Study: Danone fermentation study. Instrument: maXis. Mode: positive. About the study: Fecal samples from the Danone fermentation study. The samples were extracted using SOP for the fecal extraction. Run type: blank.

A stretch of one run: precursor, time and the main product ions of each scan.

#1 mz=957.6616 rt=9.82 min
1) 957.6606/1.00
2) 955.6721/0.18
3) 955.1824/0.10
4) 938.1461/0.11
5) 937.6320/0.18
6) 937.1548/0.28
7) 936.6368/0.20
8) 872.5690/0.10
9) 203.1273/0.18
10) 87.0432/0.55

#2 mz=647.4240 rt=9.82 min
1) 647.4252/0.40
2) 645.5107/0.03
3) 338.1058/0.12
4) 337.1050/1.00
5) 331.1995/0.03
6) 233.1780/0.06
7) 215.1420/0.04
8) 186.1268/0.04
9) 117.0913/0.05
10) 81.0299/0.04

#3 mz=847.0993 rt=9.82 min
1) 847.1070/0.68
2) 845.5973/0.54
3) 845.0820/0.54
4) 844.5639/0.80
5) 844.0604/0.77
6) 843.5497/1.00
7) 843.2600/0.41
8) 842.9246/0.45
9) 826.5776/0.36
10) 337.1089/0.36

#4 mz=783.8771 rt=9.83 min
1) 783.8753/1.00
2) 782.2260/0.19
3) 781.8905/0.14
4) 737.5047/0.04
5) 496.3340/0.03
6) 467.3099/0.03
7) 363.9123/0.04
8) 305.8709/0.02
9) 233.1735/0.02
10) 175.1337/0.02

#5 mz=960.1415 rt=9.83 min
1) 960.1439/1.00
2) 958.1692/0.13
3) 957.6617/0.19
4) 957.1632/0.18
5) 938.1564/0.04
6) 937.6480/0.03
7) 937.1422/0.05
8) 936.6423/0.11
9) 203.1282/0.03
10) 87.0441/0.10

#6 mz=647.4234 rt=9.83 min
1) 647.4288/0.53
2) 645.7861/0.03
3) 645.5057/0.02
4) 632.4178/0.04
5) 338.1053/0.14
6) 337.1047/1.00
7) 313.1911/0.03
8) 215.1466/0.04
9) 117.0939/0.05
10) 87.0426/0.05

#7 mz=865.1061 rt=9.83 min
1) 865.1021/1.00
2) 863.6002/0.16
3) 863.1227/0.26
4) 862.6107/0.17
5) 861.9457/0.11
6) 861.5942/0.22
7) 861.2396/0.12
8) 860.9230/0.14
9) 190.9005/0.11
10) 157.1212/0.14

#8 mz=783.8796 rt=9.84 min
1) 783.8758/1.00
2) 782.2269/0.19
3) 781.8881/0.15
4) 776.5482/0.03
5) 737.5013/0.03
6) 496.3300/0.03
7) 186.1236/0.03
8) 175.1328/0.03
9) 117.0919/0.05
10) 99.0811/0.03

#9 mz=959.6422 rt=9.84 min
1) 959.6440/1.00
2) 957.6642/0.33
3) 957.1639/0.19
4) 955.6931/0.03
5) 955.1905/0.03
6) 938.1416/0.03
7) 937.6447/0.04
8) 937.1454/0.11
9) 936.6443/0.07
10) 87.0443/0.14

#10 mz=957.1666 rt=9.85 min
1) 957.1650/1.00
2) 955.1718/0.23
3) 954.6841/0.30
4) 938.1503/0.15
5) 937.6469/0.23
6) 937.1415/0.61
7) 936.6436/0.41
8) 203.1279/0.20
9) 117.0906/0.19
10) 87.0433/0.91

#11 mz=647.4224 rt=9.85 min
1) 647.4294/0.57
2) 645.4932/0.03
3) 632.4206/0.03
4) 417.2440/0.02
5) 338.1098/0.12
6) 337.1046/1.00
7) 203.1300/0.03
8) 186.1178/0.03
9) 117.0868/0.03
10) 87.0449/0.10

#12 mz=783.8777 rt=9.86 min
1) 783.8745/1.00
2) 782.2228/0.21
3) 781.8901/0.16
4) 737.5063/0.03
5) 583.3946/0.03
6) 467.3087/0.04
7) 389.2531/0.03
8) 383.2617/0.03
9) 117.0909/0.03
10) 99.0798/0.03

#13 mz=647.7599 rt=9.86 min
1) 647.7585/0.37
2) 646.1003/0.03
3) 645.7701/0.04
4) 338.1059/0.12
5) 337.1057/1.00
6) 287.1808/0.07
7) 258.1623/0.04
8) 117.0919/0.04
9) 87.0430/0.12
10) 81.0301/0.07

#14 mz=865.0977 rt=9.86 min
1) 865.0957/1.00
2) 863.5682/0.20
3) 863.1158/0.12
4) 862.6186/0.18
5) 862.1055/0.09
6) 861.2569/0.18
7) 860.9123/0.22
8) 860.5836/0.09
9) 365.1364/0.10
10) 157.1238/0.12

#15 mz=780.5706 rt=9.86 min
1) 737.5043/0.75
2) 679.4667/0.86
3) 563.3716/0.60
4) 554.3755/0.81
5) 496.3329/0.94
6) 447.2935/0.68
7) 438.7929/0.62
8) 438.2852/0.69
9) 409.2685/1.00
10) 117.0908/0.71

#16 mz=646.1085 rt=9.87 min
1) 646.1181/0.12
2) 642.6255/0.11
3) 345.2265/0.11
4) 338.1076/0.12
5) 337.1045/1.00
6) 203.1304/0.11
7) 200.1219/0.18
8) 117.0887/0.20
9) 87.0426/0.31
10) 81.0314/0.16

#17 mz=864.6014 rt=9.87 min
1) 864.5984/1.00
2) 862.6271/0.22
3) 861.6113/0.11
4) 861.5628/0.11
5) 861.2411/0.28
6) 860.9266/0.23
7) 860.5877/0.18
8) 860.2550/0.20
9) 365.1367/0.13
10) 87.0457/0.10

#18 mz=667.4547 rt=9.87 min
1) 667.4560/1.00
2) 665.8001/0.15
3) 665.4140/0.09
4) 338.1081/0.07
5) 331.7297/0.07
6) 279.1189/0.09
7) 215.1505/0.08
8) 188.0897/0.07
9) 117.0941/0.08
10) 87.0460/0.09

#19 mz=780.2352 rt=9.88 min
1) 737.5057/0.88
2) 583.3947/0.51
3) 563.3844/0.50
4) 525.3488/0.68
5) 496.3315/0.74
6) 467.3099/0.63
7) 438.2892/0.75
8) 389.2479/0.67
9) 117.0906/1.00
10) 99.0795/0.59

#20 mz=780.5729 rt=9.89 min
1) 679.4627/0.80
2) 583.3915/0.67
3) 525.3542/0.86
4) 496.8369/1.00
5) 496.3308/0.94
6) 467.3077/0.95
7) 447.2920/0.69
8) 438.7920/0.77
9) 186.1247/0.63
10) 117.0920/0.88

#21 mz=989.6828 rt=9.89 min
1) 989.6916/1.00
2) 987.7062/0.17
3) 987.1884/0.31
4) 986.6875/0.18
5) 986.1788/0.22
6) 960.1323/0.16
7) 959.6569/0.26
8) 901.6002/0.21
9) 337.1075/0.21
10) 186.1253/0.13

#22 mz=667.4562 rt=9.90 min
1) 667.4531/1.00
2) 664.9571/0.06
3) 650.6323/0.06
4) 365.1378/0.07
5) 325.2218/0.07
6) 302.2123/0.06
7) 244.1645/0.12
8) 186.1245/0.06
9) 117.0919/0.07
10) 87.0428/0.06

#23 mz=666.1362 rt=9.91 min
1) 666.1364/0.50
2) 663.4481/1.00
3) 650.6436/0.37
4) 302.8375/0.37
5) 255.1533/0.43
6) 233.1760/0.44
7) 175.1339/0.46
8) 117.0901/0.83
9) 87.0442/0.46
10) 81.0312/0.44

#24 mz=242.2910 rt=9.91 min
1) 238.7672/0.52
2) 233.8908/0.74
3) 228.8949/0.40
4) 213.0623/0.88
5) 210.8348/0.74
6) 197.9946/0.71
7) 151.9883/0.40
8) 106.9508/0.52
9) 92.9566/1.00

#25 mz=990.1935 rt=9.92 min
1) 990.1934/1.00
2) 988.6757/0.46
3) 988.2111/0.08
4) 987.7070/0.25
5) 987.2106/0.13
6) 987.1359/0.08
7) 986.6985/0.09
8) 337.0998/0.12
9) 117.0914/0.09
10) 87.0464/0.13

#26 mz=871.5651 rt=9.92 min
1) 871.5743/0.36
2) 850.0720/0.18
3) 594.2902/0.33
4) 593.2766/1.00
5) 592.2736/0.30
6) 533.2540/0.53
7) 491.2604/0.20
8) 365.1397/0.23
9) 337.1076/0.19
10) 117.0924/0.26

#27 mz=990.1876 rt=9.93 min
1) 990.1904/1.00
2) 988.6778/0.33
3) 988.2209/0.08
4) 987.7100/0.06
5) 987.2482/0.06
6) 987.1980/0.11
7) 961.1756/0.05
8) 960.1472/0.06
9) 959.6438/0.06
10) 337.0937/0.06

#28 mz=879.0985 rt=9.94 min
1) 879.1007/1.00
2) 877.1247/0.11
3) 876.6378/0.15
4) 876.1241/0.37
5) 875.7157/0.10
6) 874.5989/0.12
7) 856.9547/0.10
8) 856.1093/0.18
9) 337.1053/0.16
10) 157.1232/0.10

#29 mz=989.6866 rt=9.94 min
1) 989.6894/1.00
2) 987.7122/0.23
3) 987.2041/0.17
4) 986.6855/0.11
5) 966.1597/0.04
6) 901.6308/0.03
7) 365.1278/0.03
8) 337.1019/0.06
9) 175.1323/0.03
10) 117.0904/0.05

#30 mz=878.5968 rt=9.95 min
1) 878.5928/1.00
2) 876.7204/0.09
3) 876.6243/0.38
4) 875.9266/0.09
5) 874.5834/0.14
6) 874.0778/0.10
7) 856.6166/0.09
8) 856.0875/0.09
9) 855.5871/0.11
10) 337.0981/0.15

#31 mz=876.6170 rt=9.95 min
1) 876.6231/0.51
2) 874.6379/0.37
3) 874.6015/0.37
4) 874.0970/0.39
5) 873.5908/1.00
6) 873.0800/0.66
7) 872.5744/0.75
8) 855.5869/0.30
9) 534.2597/0.29
10) 337.1006/0.35

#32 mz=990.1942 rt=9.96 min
1) 990.1884/1.00
2) 988.6695/0.41
3) 988.2226/0.07
4) 987.7122/0.24
5) 987.2017/0.11
6) 986.7021/0.10
7) 986.1860/0.07
8) 985.6621/0.03
9) 365.1373/0.03
10) 200.1199/0.03

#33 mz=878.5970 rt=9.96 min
1) 878.6010/1.00
2) 876.6459/0.32
3) 876.1151/0.34
4) 874.6135/0.13
5) 856.5988/0.09
6) 856.0990/0.18
7) 783.5503/0.08
8) 337.0944/0.08
9) 291.2194/0.09
10) 99.0788/0.10

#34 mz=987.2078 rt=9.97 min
1) 987.2115/1.00
2) 985.2309/0.20
3) 983.7014/0.18
4) 966.1624/0.26
5) 679.4728/0.28
6) 561.3719/0.18
7) 313.2048/0.18
8) 175.1339/0.18
9) 157.1209/0.18
10) 87.0433/0.23

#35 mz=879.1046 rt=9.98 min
1) 879.1046/1.00
2) 877.1151/0.20
3) 876.6255/0.16
4) 876.1164/0.24
5) 875.9304/0.06
6) 875.1354/0.06
7) 855.5872/0.09
8) 438.2889/0.08
9) 337.1093/0.10
10) 157.1177/0.06

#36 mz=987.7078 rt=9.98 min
1) 987.7186/0.58
2) 986.1790/1.00
3) 986.0951/0.19
4) 984.2049/0.17
5) 967.1593/0.15
6) 966.1537/0.28
7) 965.6674/0.22
8) 937.6394/0.14
9) 338.1253/0.15
10) 87.0441/0.64

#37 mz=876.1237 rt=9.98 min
1) 876.1268/0.35
2) 874.6079/0.36
3) 874.1058/0.58
4) 873.5944/0.61
5) 873.1255/0.24
6) 873.0756/0.77
7) 872.5834/1.00
8) 594.2833/0.22
9) 593.2736/0.51
10) 533.2586/0.29

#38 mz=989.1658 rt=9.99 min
1) 989.1618/1.00
2) 987.2031/0.15
3) 986.6839/0.21
4) 986.1935/0.21
5) 966.6602/0.07
6) 966.1611/0.08
7) 965.6683/0.10
8) 337.1096/0.07
9) 88.0475/0.06
10) 87.0442/0.06

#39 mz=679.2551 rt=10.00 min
1) 677.4858/0.04
2) 677.4084/0.22
3) 676.4553/0.04
4) 676.1169/0.02
5) 631.4128/0.05
6) 367.1398/0.05
7) 366.1434/0.23
8) 365.1367/1.00
9) 338.1066/0.13
10) 337.1047/0.47

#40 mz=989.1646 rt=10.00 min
1) 989.1646/1.00
2) 987.1926/0.27
3) 986.6837/0.29
4) 986.1812/0.23
5) 966.6611/0.04
6) 966.1586/0.05
7) 965.6662/0.09
8) 337.1091/0.05
9) 117.0906/0.06
10) 87.0433/0.09

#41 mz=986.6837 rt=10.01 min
1) 986.6923/1.00
2) 984.7218/0.17
3) 984.1998/0.18
4) 966.6675/0.22
5) 966.1725/0.37
6) 965.6547/0.45
7) 337.1084/0.18
8) 203.1318/0.18
9) 200.1251/0.17
10) 87.0448/0.76

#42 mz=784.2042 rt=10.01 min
1) 784.2108/1.00
2) 782.5580/0.13
3) 782.2185/0.18
4) 781.8842/0.12
5) 737.4999/0.07
6) 679.4555/0.05
7) 583.3917/0.05
8) 525.3519/0.05
9) 467.3058/0.06
10) 438.2895/0.05

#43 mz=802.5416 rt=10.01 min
1) 802.5453/1.00
2) 800.8918/0.51
3) 800.5505/0.22
4) 799.5706/0.13
5) 784.2274/0.12
6) 783.8692/0.19
7) 783.5326/0.17
8) 445.2794/0.12
9) 200.1221/0.16
10) 87.0452/0.27

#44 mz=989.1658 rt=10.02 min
1) 989.1649/1.00
2) 987.1978/0.16
3) 986.6888/0.24
4) 986.1949/0.18
5) 985.2241/0.05
6) 966.6592/0.07
7) 966.1565/0.07
8) 965.6412/0.04
9) 417.2535/0.03
10) 87.0445/0.06

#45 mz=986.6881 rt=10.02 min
1) 986.6918/1.00
2) 984.2236/0.12
3) 983.7068/0.16
4) 967.1550/0.13
5) 966.6576/0.11
6) 966.1659/0.26
7) 965.6622/0.27
8) 203.1272/0.14
9) 117.0905/0.10
10) 87.0443/0.45

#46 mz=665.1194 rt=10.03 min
1) 665.1271/1.00
2) 663.4391/0.97
3) 651.7712/0.35
4) 621.4171/0.39
5) 313.2011/0.55
6) 267.1776/0.38
7) 233.1721/0.53
8) 117.0907/0.86
9) 87.0434/0.76
10) 81.0313/0.69

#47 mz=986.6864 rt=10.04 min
1) 986.6881/1.00
2) 984.2049/0.11
3) 983.7136/0.16
4) 966.6635/0.20
5) 966.1516/0.39
6) 965.6536/0.30
7) 337.1017/0.14
8) 233.1778/0.11
9) 117.0908/0.12
10) 87.0437/0.24

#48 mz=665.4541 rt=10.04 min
1) 665.4609/0.67
2) 660.1274/0.41
3) 248.1621/0.59
4) 247.8258/0.42
5) 200.1212/0.44
6) 175.1311/0.63
7) 159.1326/0.40
8) 117.0894/1.00
9) 101.0968/0.42
10) 87.0429/0.90

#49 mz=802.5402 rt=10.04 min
1) 802.5453/1.00
2) 800.8904/0.40
3) 800.5598/0.45
4) 799.5439/0.12
5) 784.5427/0.10
6) 784.1907/0.14
7) 783.8870/0.25
8) 783.5450/0.25
9) 496.8335/0.13
10) 87.0450/0.10

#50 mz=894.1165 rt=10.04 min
1) 894.1257/1.00
2) 891.6935/0.17
3) 891.6464/0.16
4) 891.1384/0.26
5) 842.2603/0.15
6) 841.9191/0.14
7) 841.5867/0.21
8) 814.5420/0.17
9) 783.8649/0.12
10) 783.5454/0.30

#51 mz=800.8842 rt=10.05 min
1) 800.8894/1.00
2) 799.2543/0.39
3) 798.8883/0.45
4) 796.5576/0.60
5) 783.4973/0.29
6) 583.9074/0.39
7) 380.2506/0.32
8) 337.1086/0.45
9) 203.1270/0.43
10) 81.0316/0.34

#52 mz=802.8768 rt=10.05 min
1) 802.8771/1.00
2) 801.2275/0.18
3) 800.8834/0.27
4) 800.5669/0.14
5) 799.2347/0.10
6) 784.2058/0.20
7) 783.8818/0.35
8) 783.5462/0.12
9) 371.2428/0.10
10) 87.0431/0.11

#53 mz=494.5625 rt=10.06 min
1) 494.5665/1.00
2) 492.5556/0.02
3) 469.2193/0.02
4) 437.2471/0.02
5) 337.0222/0.02
6) 172.9861/0.02
7) 158.9634/0.02
8) 140.0656/0.02
9) 96.9215/0.02
10) 90.9762/0.09

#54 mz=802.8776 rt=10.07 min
1) 802.8810/1.00
2) 801.2327/0.12
3) 800.8903/0.27
4) 800.5538/0.15
5) 799.9289/0.09
6) 784.5574/0.07
7) 783.8771/0.07
8) 783.5477/0.08
9) 117.0907/0.11
10) 87.0457/0.10

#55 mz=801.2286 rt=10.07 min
1) 799.5818/0.33
2) 799.3187/0.28
3) 799.2541/0.28
4) 799.0233/0.41
5) 797.5373/0.33
6) 784.2010/0.39
7) 783.8823/1.00
8) 783.5441/0.55
9) 186.1205/0.31
10) 87.0453/0.63

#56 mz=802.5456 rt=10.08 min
1) 802.5408/1.00
2) 800.8927/0.58
3) 800.5551/0.32
4) 799.5477/0.08
5) 798.8942/0.07
6) 784.5475/0.09
7) 784.2012/0.10
8) 783.8729/0.16
9) 233.1749/0.09
10) 87.0447/0.10

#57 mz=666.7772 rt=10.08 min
1) 666.7742/1.00
2) 665.1161/0.12
3) 487.3252/0.09
4) 244.1631/0.10
5) 215.1443/0.12
6) 203.1320/0.10
7) 200.1206/0.12
8) 117.0919/0.13
9) 87.0435/0.21
10) 81.0314/0.14

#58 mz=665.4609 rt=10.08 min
1) 665.4593/0.94
2) 652.1022/0.41
3) 651.4406/0.42
4) 258.1636/0.86
5) 215.1473/0.40
6) 203.1280/1.00
7) 200.1283/0.49
8) 186.1245/0.61
9) 117.0936/0.77
10) 87.0445/0.64

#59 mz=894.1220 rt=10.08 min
1) 894.1262/1.00
2) 892.1469/0.13
3) 891.6467/0.23
4) 891.1404/0.10
5) 842.2463/0.10
6) 841.9398/0.10
7) 841.5837/0.12
8) 783.8638/0.23
9) 117.0892/0.16
10) 81.0301/0.10

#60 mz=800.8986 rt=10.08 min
1) 800.9039/1.00
2) 783.8691/0.47
3) 554.3687/0.36
4) 533.3429/0.39
5) 496.8376/0.37
6) 337.1034/0.35
7) 258.1709/0.43
8) 244.1640/0.39
9) 215.1479/0.38
10) 117.0924/0.98

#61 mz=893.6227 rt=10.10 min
1) 893.6232/1.00
2) 891.7358/0.08
3) 891.6525/0.19
4) 891.1432/0.10
5) 842.2478/0.07
6) 815.5634/0.06
7) 783.5369/0.06
8) 363.9333/0.08
9) 157.1200/0.05
10) 87.0439/0.06

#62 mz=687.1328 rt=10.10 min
1) 685.4374/1.00
2) 685.1273/0.11
3) 683.9527/0.09
4) 669.9564/0.08
5) 667.4534/0.10
6) 643.4343/0.08
7) 579.6527/0.09
8) 438.7798/0.08
9) 358.8206/0.08
10) 348.1462/0.08

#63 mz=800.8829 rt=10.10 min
1) 800.8760/1.00
2) 798.9126/0.23
3) 621.4330/0.24
4) 380.2700/0.22
5) 337.1025/0.31
6) 157.1216/0.30
7) 117.0910/0.29
8) 115.1128/0.22
9) 99.0821/0.23
10) 87.0439/0.60

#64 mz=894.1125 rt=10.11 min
1) 894.1209/1.00
2) 892.1367/0.10
3) 891.6359/0.31
4) 891.1484/0.16
5) 784.5302/0.09
6) 371.1615/0.09
7) 337.1005/0.10
8) 184.8861/0.10
9) 157.1240/0.09
10) 115.0714/0.09

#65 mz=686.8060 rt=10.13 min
1) 686.8013/1.00
2) 685.1401/0.10
3) 684.4901/0.11
4) 683.4435/0.08
5) 530.3519/0.09
6) 425.8022/0.09
7) 337.1082/0.12
8) 287.1858/0.08
9) 175.1321/0.08
10) 117.0905/0.10

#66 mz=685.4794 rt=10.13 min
1) 683.9504/0.60
2) 683.4451/1.00
3) 675.3011/0.56
4) 604.6123/0.51
5) 366.1315/0.80
6) 337.1014/0.63
7) 287.1925/0.55
8) 233.1718/0.49
9) 229.1361/0.65
10) 186.1243/0.78

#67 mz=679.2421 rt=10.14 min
1) 677.4129/0.17
2) 677.1295/0.04
3) 676.4536/0.03
4) 675.9589/0.03
5) 663.4517/0.03
6) 367.1425/0.04
7) 366.1402/0.19
8) 365.1365/1.00
9) 338.1074/0.13
10) 337.1056/0.47

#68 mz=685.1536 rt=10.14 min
1) 683.4444/1.00
2) 605.3315/0.61
3) 367.1476/0.80
4) 366.1430/0.64
5) 337.1109/0.74
6) 273.1777/0.80
7) 267.1773/0.54
8) 244.1652/0.59
9) 233.1788/0.44
10) 87.0447/0.52

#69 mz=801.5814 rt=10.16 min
1) 799.5587/0.49
2) 799.2397/0.47
3) 798.9053/0.55
4) 795.5515/0.66
5) 783.8694/0.63
6) 554.3849/0.51
7) 475.2943/0.60
8) 117.0918/0.48
9) 87.0449/1.00
10) 81.0295/0.43

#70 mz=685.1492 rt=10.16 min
1) 685.1414/0.61
2) 683.4501/0.45
3) 666.7943/0.48
4) 302.7232/0.37
5) 302.2039/0.39
6) 287.6941/0.40
7) 233.1722/0.39
8) 186.1223/0.80
9) 175.1302/0.73
10) 117.0927/1.00

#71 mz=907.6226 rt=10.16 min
1) 907.6224/1.00
2) 906.1132/0.10
3) 905.7324/0.10
4) 905.6526/0.39
5) 905.1386/0.19
6) 904.6389/0.15
7) 903.6393/0.24
8) 885.1076/0.18
9) 748.5370/0.10
10) 337.1089/0.17

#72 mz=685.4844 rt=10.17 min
1) 671.1283/0.58
2) 337.1067/0.68
3) 325.2141/0.65
4) 286.8633/0.46
5) 257.1590/0.45
6) 233.1807/0.50
7) 215.1447/0.47
8) 117.0896/1.00
9) 99.0792/0.56
10) 87.0435/0.61

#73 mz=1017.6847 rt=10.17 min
1) 1017.6923/1.00
2) 1015.6981/0.15
3) 1015.2097/0.13
4) 1015.1622/0.09
5) 995.1727/0.07
6) 995.1073/0.07
7) 931.0988/0.06
8) 145.0822/0.07
9) 117.0904/0.08
10) 87.0404/0.06

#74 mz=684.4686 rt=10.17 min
1) 684.4663/0.59
2) 367.1480/0.80
3) 366.1407/1.00
4) 365.1367/0.99
5) 337.1020/0.39
6) 215.1576/0.44
7) 175.1315/0.47
8) 117.0928/0.37
9) 87.0427/0.55
10) 81.0286/0.37

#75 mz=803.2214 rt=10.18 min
1) 803.2181/1.00
2) 801.5638/0.35
3) 801.2241/0.28
4) 800.8909/0.24
5) 800.5527/0.29
6) 799.5552/0.10
7) 783.8848/0.05
8) 337.1029/0.05
9) 99.0803/0.05
10) 87.0445/0.08

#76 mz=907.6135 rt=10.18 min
1) 907.6132/1.00
2) 905.6746/0.27
3) 905.1388/0.20
4) 904.1476/0.08
5) 903.6251/0.19
6) 885.6068/0.07
7) 884.6047/0.20
8) 863.5788/0.08
9) 337.1024/0.18
10) 157.1222/0.16

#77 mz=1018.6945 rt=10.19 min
1) 1018.6913/1.00
2) 1016.7305/0.19
3) 1016.2734/0.09
4) 1016.2162/0.24
5) 1015.7014/0.24
6) 1015.1993/0.24
7) 995.1744/0.10
8) 994.6722/0.09
9) 117.0898/0.11
10) 87.0438/0.17

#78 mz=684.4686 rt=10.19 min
1) 684.4744/0.47
2) 680.7128/0.43
3) 367.1454/1.00
4) 365.1358/0.63
5) 302.2029/0.40
6) 258.1603/0.39
7) 247.8331/0.61
8) 215.1425/0.45
9) 175.1341/0.84
10) 81.0296/0.61

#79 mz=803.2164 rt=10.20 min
1) 803.2185/1.00
2) 801.5675/0.27
3) 801.2261/0.28
4) 800.8817/0.24
5) 800.5421/0.14
6) 783.8732/0.06
7) 783.5385/0.04
8) 175.1325/0.05
9) 117.0900/0.06
10) 87.0450/0.05

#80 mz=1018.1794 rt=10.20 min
1) 1018.1813/1.00
2) 1016.2029/0.18
3) 1015.6981/0.25
4) 1015.1942/0.18
5) 1014.2104/0.04
6) 994.6660/0.05
7) 261.1630/0.04
8) 203.1261/0.06
9) 175.1370/0.04
10) 87.0434/0.08

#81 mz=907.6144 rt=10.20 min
1) 907.6118/1.00
2) 905.6304/0.22
3) 905.1436/0.27
4) 904.6255/0.14
5) 903.1221/0.09
6) 885.1036/0.07
7) 884.6155/0.13
8) 863.5656/0.08
9) 206.1428/0.09
10) 157.1217/0.10

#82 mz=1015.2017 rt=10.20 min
1) 1015.1949/1.00
2) 1010.6530/0.27
3) 996.1647/0.29
4) 995.1683/0.40
5) 994.6803/0.58
6) 973.1768/0.26
7) 783.5671/0.30
8) 337.1062/0.43
9) 87.0455/0.76
10) 81.0305/0.28

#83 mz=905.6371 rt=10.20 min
1) 905.6424/0.53
2) 903.6251/0.21
3) 903.1343/0.44
4) 902.6069/0.98
5) 902.0961/1.00
6) 901.5968/0.69
7) 885.5715/0.15
8) 885.1219/0.25
9) 587.5430/0.20
10) 99.0783/0.21

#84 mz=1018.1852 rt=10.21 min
1) 1018.1835/1.00
2) 1016.2092/0.25
3) 1015.7112/0.36
4) 1015.2044/0.31
5) 995.6763/0.04
6) 995.1824/0.06
7) 994.6967/0.04
8) 229.1434/0.03
9) 87.0434/0.06
10) 81.0305/0.03

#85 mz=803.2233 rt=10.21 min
1) 803.2205/1.00
2) 801.5715/0.10
3) 801.2260/0.19
4) 800.8849/0.11
5) 800.5463/0.09
6) 799.5474/0.07
7) 737.5041/0.06
8) 679.4755/0.03
9) 99.0816/0.04
10) 87.0452/0.06

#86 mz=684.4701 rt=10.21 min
1) 684.4655/1.00
2) 367.1471/0.47
3) 366.1425/0.91
4) 338.1103/0.53
5) 286.8640/0.38
6) 258.1622/0.63
7) 215.1456/0.58
8) 117.0907/0.60
9) 87.0455/0.71
10) 81.0311/0.60

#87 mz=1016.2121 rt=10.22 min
1) 1016.2089/1.00
2) 1014.2314/0.13
3) 995.6747/0.23
4) 995.1804/0.35
5) 994.6820/0.36
6) 942.6584/0.11
7) 203.1272/0.18
8) 117.0926/0.23
9) 87.0424/0.36
10) 81.0305/0.13

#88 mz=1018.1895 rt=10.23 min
1) 1018.1892/1.00
2) 1016.2162/0.24
3) 1015.7089/0.41
4) 1015.2075/0.26
5) 996.1860/0.03
6) 995.6783/0.03
7) 995.1810/0.05
8) 994.7006/0.04
9) 994.6658/0.04
10) 87.0452/0.06

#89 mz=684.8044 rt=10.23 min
1) 684.7996/0.55
2) 681.4756/0.27
3) 365.1306/0.23
4) 229.1423/0.32
5) 200.1217/0.30
6) 186.1275/0.37
7) 175.1389/0.35
8) 117.0898/0.36
9) 87.0444/1.00
10) 81.0325/0.31

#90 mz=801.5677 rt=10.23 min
1) 801.5714/1.00
2) 800.0331/0.22
3) 799.9085/0.24
4) 795.5466/0.23
5) 737.4908/0.29
6) 496.3336/0.24
7) 447.2923/0.22
8) 233.1790/0.28
9) 99.0808/0.35
10) 87.0436/0.50

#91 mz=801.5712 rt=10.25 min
1) 801.5691/1.00
2) 799.9147/0.27
3) 783.5424/0.26
4) 679.4572/0.45
5) 621.4136/0.37
6) 525.3560/0.31
7) 363.9129/0.38
8) 186.1273/0.32
9) 87.0421/0.26
10) 81.0317/0.35

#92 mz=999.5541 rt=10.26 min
1) 999.5540/0.02
2) 686.4353/0.06
3) 685.4381/0.19
4) 339.1102/0.05
5) 338.1076/0.19
6) 337.1055/1.00

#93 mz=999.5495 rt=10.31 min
1) 999.5547/0.02
2) 686.4360/0.10
3) 685.4359/0.15
4) 339.1135/0.03
5) 338.1069/0.18
6) 337.1041/1.00

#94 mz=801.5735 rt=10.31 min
1) 801.5754/1.00
2) 799.5599/0.33
3) 795.5504/0.37
4) 737.5124/0.20
5) 583.9003/0.20
6) 467.3093/0.19
7) 438.2863/0.20
8) 215.1446/0.25
9) 175.1307/0.19
10) 87.0438/0.27

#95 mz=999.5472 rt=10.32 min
1) 686.4387/0.04
2) 685.4361/0.14
3) 338.1104/0.16
4) 337.1039/1.00

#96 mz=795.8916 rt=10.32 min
1) 793.4910/1.00
2) 737.5079/0.19
3) 583.4149/0.18
4) 496.3271/0.21
5) 467.3065/0.31
6) 389.2600/0.20
7) 363.9147/0.17
8) 244.1685/0.15
9) 186.1242/0.17
10) 99.0802/0.16

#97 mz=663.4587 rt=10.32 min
1) 663.4545/1.00
2) 608.3917/0.14
3) 607.3929/0.15
4) 551.3384/0.38
5) 496.2746/0.15
6) 495.2662/0.37
7) 440.2073/0.15
8) 439.2059/0.21
9) 383.1428/0.22
10) 327.0770/0.22

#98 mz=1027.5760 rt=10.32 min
1) 1027.5901/0.07
2) 1025.6682/0.12
3) 802.9382/0.04
4) 781.5613/0.03
5) 685.4406/0.07
6) 366.1416/0.23
7) 365.1361/1.00
8) 363.2108/0.03
9) 337.1040/0.04
10) 226.9523/0.04

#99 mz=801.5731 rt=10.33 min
1) 801.5710/1.00
2) 799.9212/0.18
3) 795.5474/0.18
4) 737.5036/0.14
5) 583.8992/0.14
6) 505.3284/0.13
7) 496.3345/0.15
8) 117.0902/0.17
9) 99.0806/0.15
10) 87.0445/0.24

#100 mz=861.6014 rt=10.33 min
1) 861.6010/1.00
2) 859.9620/0.10
3) 859.6122/0.29
4) 859.2750/0.22
5) 804.2105/0.11
6) 803.5610/0.22
7) 803.2284/0.39
8) 802.8832/0.16
9) 641.9282/0.10
10) 337.1002/0.15

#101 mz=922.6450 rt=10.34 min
1) 922.6379/1.00
2) 920.6657/0.33
3) 920.1678/0.18
4) 919.7817/0.15
5) 919.2926/0.25
6) 918.9579/0.42
7) 918.6285/0.24
8) 789.9977/0.16
9) 685.4376/0.22
10) 337.1074/0.18

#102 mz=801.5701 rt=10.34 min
1) 801.5704/1.00
2) 795.8977/0.15
3) 795.5512/0.19
4) 525.3566/0.16
5) 496.3273/0.15
6) 363.9159/0.19
7) 175.1339/0.23
8) 117.0903/0.28
9) 101.0961/0.23
10) 99.0810/0.21

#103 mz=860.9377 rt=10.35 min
1) 860.9317/1.00
2) 859.2793/0.24
3) 858.5886/0.12
4) 853.6008/0.09
5) 803.5488/0.19
6) 803.2256/0.20
7) 802.8857/0.20
8) 670.4550/0.07
9) 563.3721/0.08
10) 117.0904/0.08

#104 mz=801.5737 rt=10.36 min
1) 801.5659/1.00
2) 795.5468/0.22
3) 737.4988/0.20
4) 679.4658/0.15
5) 554.8702/0.16
6) 554.3688/0.19
7) 525.8558/0.18
8) 505.3327/0.16
9) 233.1713/0.16
10) 117.0912/0.16

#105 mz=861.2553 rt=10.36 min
1) 861.2608/1.00
2) 859.6057/0.21
3) 859.2589/0.08
4) 858.9239/0.08
5) 858.6121/0.05
6) 803.8799/0.10
7) 803.5523/0.11
8) 803.2231/0.19
9) 802.8847/0.06
10) 409.2667/0.05

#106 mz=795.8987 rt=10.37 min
1) 793.4892/1.00
2) 583.3950/0.42
3) 554.3710/0.44
4) 496.3228/0.64
5) 438.2860/0.54
6) 186.1225/0.36
7) 175.1341/0.48
8) 117.0904/0.40
9) 99.0799/0.40
10) 87.0436/0.38

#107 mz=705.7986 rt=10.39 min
1) 705.7991/0.50
2) 704.1517/0.11
3) 703.8130/0.06
4) 366.1371/0.27
5) 365.1348/1.00
6) 337.1067/0.04
7) 325.8865/0.04
8) 258.1647/0.04
9) 226.9565/0.06
10) 87.0436/0.13

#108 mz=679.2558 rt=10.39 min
1) 677.4052/0.24
2) 675.4468/0.03
3) 664.4351/0.03
4) 663.4528/0.04
5) 439.2042/0.04
6) 367.1410/0.05
7) 366.1381/0.27
8) 365.1350/1.00
9) 338.1093/0.06
10) 337.1031/0.49

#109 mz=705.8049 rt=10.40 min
1) 705.8052/0.53
2) 704.1476/0.18
3) 703.8198/0.11
4) 366.1388/0.18
5) 365.1350/1.00
6) 243.0950/0.05
7) 233.1773/0.04
8) 226.9511/0.06
9) 117.0934/0.07
10) 87.0445/0.14

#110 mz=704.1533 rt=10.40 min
1) 702.4987/0.10
2) 702.1667/0.07
3) 690.4540/0.09
4) 366.1422/0.23
5) 365.1361/1.00
6) 247.8375/0.08
7) 229.1474/0.07
8) 117.0904/0.07
9) 99.0799/0.07
10) 87.0443/0.17

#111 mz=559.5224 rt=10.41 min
1) 559.5188/1.00
2) 557.3669/0.03
3) 543.0807/0.02
4) 516.3234/0.02
5) 515.3268/0.04
6) 390.9692/0.03
7) 366.1392/0.03
8) 357.1832/0.02
9) 337.1034/0.02
10) 101.0580/0.02

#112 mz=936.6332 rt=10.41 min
1) 936.6447/1.00
2) 934.6588/0.24
3) 934.1606/0.25
4) 933.8051/0.07
5) 932.6492/0.13
6) 915.6478/0.08
7) 914.1365/0.10
8) 803.5316/0.08
9) 802.8884/0.08
10) 649.4736/0.06

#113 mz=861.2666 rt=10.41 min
1) 861.2629/1.00
2) 859.6206/0.22
3) 859.2786/0.12
4) 858.6413/0.09
5) 857.6288/0.07
6) 804.5690/0.07
7) 803.8829/0.17
8) 803.5607/0.22
9) 803.2255/0.20
10) 802.8841/0.17

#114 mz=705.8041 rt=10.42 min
1) 705.8048/0.75
2) 704.1442/0.15
3) 703.8152/0.11
4) 703.0088/0.07
5) 366.1427/0.22
6) 365.1376/1.00
7) 203.1256/0.06
8) 175.1315/0.07
9) 117.0920/0.09
10) 87.0433/0.13

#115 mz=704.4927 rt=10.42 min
1) 700.9981/0.04
2) 366.1367/0.13
3) 365.1367/1.00
4) 337.1045/0.06
5) 233.1699/0.05
6) 226.9535/0.04
7) 215.1454/0.07
8) 157.1195/0.04
9) 87.0448/0.18
10) 81.0316/0.06

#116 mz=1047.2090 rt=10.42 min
1) 1047.2079/1.00
2) 1045.2357/0.15
3) 1044.7338/0.17
4) 1044.2524/0.13
5) 1024.7356/0.04
6) 1024.1935/0.08
7) 727.5157/0.04
8) 707.4632/0.05
9) 99.0808/0.05
10) 87.0464/0.15

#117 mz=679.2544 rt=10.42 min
1) 677.4152/0.20
2) 675.9561/0.02
3) 664.4620/0.04
4) 663.4524/0.07
5) 607.3920/0.04
6) 367.1457/0.07
7) 366.1429/0.33
8) 365.1384/1.00
9) 338.1069/0.03
10) 337.1060/0.44

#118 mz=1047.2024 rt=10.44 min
1) 1047.2034/1.00
2) 1045.2242/0.14
3) 1044.7269/0.14
4) 1044.2246/0.15
5) 1024.6962/0.05
6) 1024.2048/0.05
7) 1023.6929/0.04
8) 417.2445/0.05
9) 203.1303/0.05
10) 87.0443/0.06
